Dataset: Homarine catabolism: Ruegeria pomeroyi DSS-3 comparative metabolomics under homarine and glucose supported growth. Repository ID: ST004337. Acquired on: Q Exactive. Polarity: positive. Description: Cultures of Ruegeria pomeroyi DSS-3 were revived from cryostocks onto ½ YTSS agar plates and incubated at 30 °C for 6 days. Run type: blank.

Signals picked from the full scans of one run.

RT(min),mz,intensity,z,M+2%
1.60,222.1433,1.7e5,-,-
1.60,115.0757,1.5e5,-,-
1.60,239.1281,1.5e5,-,-
1.60,276.1444,1.4e5,-,-
1.61,322.1862,7.6e5,1,-
1.61,350.2174,3.9e5,1,-
1.61,217.1071,3.2e5,-,-
1.61,211.0966,2.2e5,-,-
1.61,229.1071,2.2e5,-,-
1.63,249.1333,2.6e6,1,2
1.63,230.1751,3.0e5,1,-
1.63,296.2068,1.4e5,-,-
1.64,266.1598,4.6e6,1,1
1.64,220.1463,4.8e5,-,-
1.64,163.1329,3.7e5,1,-
1.64,251.1853,3.6e5,-,-
1.64,149.0598,2.7e5,-,-
1.64,370.2074,2.0e5,-,-
1.64,520.3333,1.4e5,-,-
1.66,294.1546,3.3e5,-,-
1.66,460.2752,2.3e5,1,-
1.66,322.1495,1.5e5,-,-
1.67,282.1911,1.5e5,-,-
1.67,299.1100,1.4e5,-,-
1.69,171.1492,2.7e5,-,-
1.69,195.1229,2.7e5,-,-
1.69,200.1646,1.7e5,-,-
1.71,244.1908,6.2e5,1,-
1.71,226.1801,5.7e5,1,-
1.71,223.1176,3.3e5,-,-
1.71,352.1603,2.1e5,-,-
1.71,476.3069,2.0e5,1,-
1.72,240.1441,5.2e5,1,-
1.77,432.2805,3.3e5,1,-
1.78,388.2541,4.3e5,1,-
1.80,99.0922,1.0e6,1,-
1.80,193.1436,3.0e5,-,-
1.83,156.1384,5.5e5,1,-
1.83,267.1440,2.3e5,-,-
1.84,284.1704,3.0e5,1,-
1.86,190.0322,6.8e5,1,4
1.86,344.2280,4.6e5,1,-
1.86,207.0588,3.7e5,1,-
1.88,184.1697,9.8e5,1,-
1.88,146.1176,1.8e5,-,-
1.88,212.1646,1.4e5,1,-
1.91,300.2017,4.0e5,1,-
1.92,283.1753,1.5e5,-,-
1.96,197.1224,1.4e5,-,-
2.00,239.1491,4.5e5,1,-
2.00,256.1756,2.1e5,-,-
2.02,272.1857,3.1e5,-,-
2.02,296.1704,2.1e5,-,-
2.10,102.0918,7.8e5,1,-
2.12,195.1228,1.1e7,1,1
2.12,114.0917,4.5e6,1,-
2.12,212.1493,2.2e6,1,1
2.12,133.0861,2.9e5,-,-
2.12,177.1122,2.2e5,1,-
2.12,246.2065,2.2e5,1,-
2.12,312.2017,2.1e5,1,-
2.13,209.1224,2.8e5,1,-
2.13,370.1709,2.6e5,1,-
2.13,130.0864,1.7e5,-,-
2.13,89.0603,1.5e5,-,-
2.15,138.0914,2.0e5,1,-
2.16,110.0604,5.0e5,1,-
2.18,83.0610,3.4e6,1,-
2.18,284.1341,3.7e5,1,-
2.18,267.1075,1.5e5,-,-
2.18,289.0894,1.4e5,-,-
2.20,239.1391,8.9e5,-,-
2.20,213.1173,1.5e5,-,-
2.20,284.1968,1.4e5,1,-
2.21,135.0966,2.9e5,1,-
2.21,298.1494,1.5e5,-,-
2.21,126.0552,1.5e5,-,-
2.21,213.0734,1.4e5,-,-
2.23,202.1803,5.5e6,1,1
2.23,151.0966,3.2e6,1,-
2.23,284.1704,1.9e6,1,-
2.23,168.1231,1.6e6,1,8
2.23,267.1439,9.9e5,1,-
2.23,249.1334,3.1e5,1,-
2.23,314.1851,2.7e5,-,-
2.23,132.1021,2.4e5,-,-
2.23,264.1079,2.2e5,-,-
2.23,89.0603,2.0e5,-,-
2.23,100.1126,1.7e5,-,-
2.23,99.0446,1.5e5,-,-
2.24,100.0762,5.1e5,1,-
2.27,178.1227,2.8e5,-,-
2.32,123.1005,1.7e5,-,-
2.38,141.1135,1.9e5,-,-
2.43,100.1126,1.5e5,-,-
2.48,200.2374,9.5e5,1,-
2.53,98.0718,8.2e5,-,-
2.53,112.0873,4.4e5,-,-
2.53,101.0714,4.2e5,-,-
2.53,97.0766,3.0e5,-,-
2.53,110.0717,2.5e5,-,-
2.53,73.0768,2.4e5,-,-
2.53,140.0819,2.3e5,-,-
2.53,122.0716,2.0e5,-,-
2.53,124.0871,1.9e5,-,-
2.53,137.0823,1.9e5,-,-
2.53,136.0871,1.4e5,-,-
2.54,62.0608,1.6e5,-,-
2.72,98.0718,4.3e5,-,-
2.72,112.0873,2.6e5,-,-
2.72,97.0766,2.3e5,-,-
2.72,110.0717,2.1e5,-,-
2.72,122.0716,1.9e5,-,-
2.72,140.0819,1.5e5,-,-
2.84,391.2843,6.6e5,1,-
3.08,118.0654,2.3e5,-,-
3.13,98.0718,1.7e6,-,-
3.13,112.0873,1.1e6,-,-
3.13,110.0717,7.6e5,-,-
3.13,122.0715,6.7e5,-,-
3.13,137.0823,6.7e5,-,-
3.13,140.0819,6.3e5,-,-
3.13,124.0871,5.4e5,-,-
3.13,101.0714,4.9e5,-,-
3.13,136.0871,4.4e5,-,-
3.13,151.0978,4.1e5,-,-
3.13,154.0976,3.5e5,-,-
3.13,95.0609,3.2e5,-,-
3.13,126.0664,3.0e5,-,-
3.13,125.0824,2.7e5,-,-
3.13,167.0929,2.4e5,-,-
3.13,152.0819,2.1e5,-,-
3.13,125.0712,2.1e5,-,-
3.13,111.0921,2.1e5,-,-
3.13,138.0663,2.0e5,-,-
3.13,87.0923,1.9e5,-,-
3.13,85.0767,1.8e5,-,-
3.13,166.0976,1.8e5,-,-
3.13,156.0769,1.8e5,-,-
3.13,114.0665,1.7e5,-,-
3.13,117.0662,1.7e5,-,-
3.13,99.0558,1.7e5,-,-
3.13,150.1027,1.6e5,-,-
3.13,128.0820,1.6e5,-,-
3.13,113.0713,1.6e5,-,-
3.13,175.0978,1.5e5,-,-
3.13,108.0561,1.5e5,-,-
3.13,109.0764,1.4e5,-,-
3.14,73.0768,3.0e5,-,-
3.30,112.0873,1.5e5,-,-
3.38,95.0245,1.6e5,-,-
3.52,118.0654,2.2e5,-,-
3.54,171.0844,2.3e6,1,1
3.54,153.0738,1.2e6,1,-
3.60,98.0718,1.1e6,-,-
3.60,101.0714,7.1e5,-,-
3.60,73.0767,4.9e5,-,-
3.60,112.0873,4.5e5,-,-
3.60,97.0765,3.0e5,-,-
3.60,87.0923,2.9e5,-,-
3.60,140.0819,2.1e5,-,-
3.60,110.0716,2.0e5,-,-
3.60,124.0871,1.6e5,-,-
3.60,137.0822,1.6e5,-,-
3.60,102.0666,1.5e5,-,-
3.60,117.0662,1.5e5,-,-
3.60,85.0766,1.4e5,-,-
3.68,170.0812,2.0e6,-,-
3.70,152.0707,2.5e5,-,-
3.73,98.0717,1.3e6,-,-
3.73,101.0714,8.1e5,-,-
3.73,112.0872,5.4e5,-,-
3.73,73.0767,5.1e5,-,-
3.73,87.0922,3.3e5,-,-
3.73,97.0765,3.3e5,-,-
3.73,140.0819,2.8e5,-,-
3.73,110.0716,2.6e5,-,-
3.73,137.0822,2.1e5,-,-
3.73,117.0661,2.0e5,-,-
3.73,102.0666,1.9e5,-,-
3.73,124.0871,1.9e5,-,-
3.73,122.0715,1.9e5,-,-
3.73,75.0560,1.8e5,-,-
3.73,151.0974,1.6e5,-,-
3.73,89.0715,1.6e5,-,-
3.73,154.0975,1.6e5,-,-
3.73,136.0870,1.4e5,-,-
3.73,126.0664,1.4e5,-,-
3.73,81.0454,1.4e5,-,-
3.73,128.0820,1.4e5,-,-
3.73,85.0766,1.4e5,-,-
3.82,118.0654,2.7e5,-,-
3.89,100.0762,1.6e5,-,-
3.97,188.9577,2.0e6,-,-
3.97,190.9574,1.9e6,1,-
3.98,114.0917,2.0e5,-,-
4.02,60.0452,2.1e5,-,-
4.05,147.9311,3.1e5,-,-
4.06,149.9308,2.8e5,-,-
4.08,150.1126,1.5e5,1,-
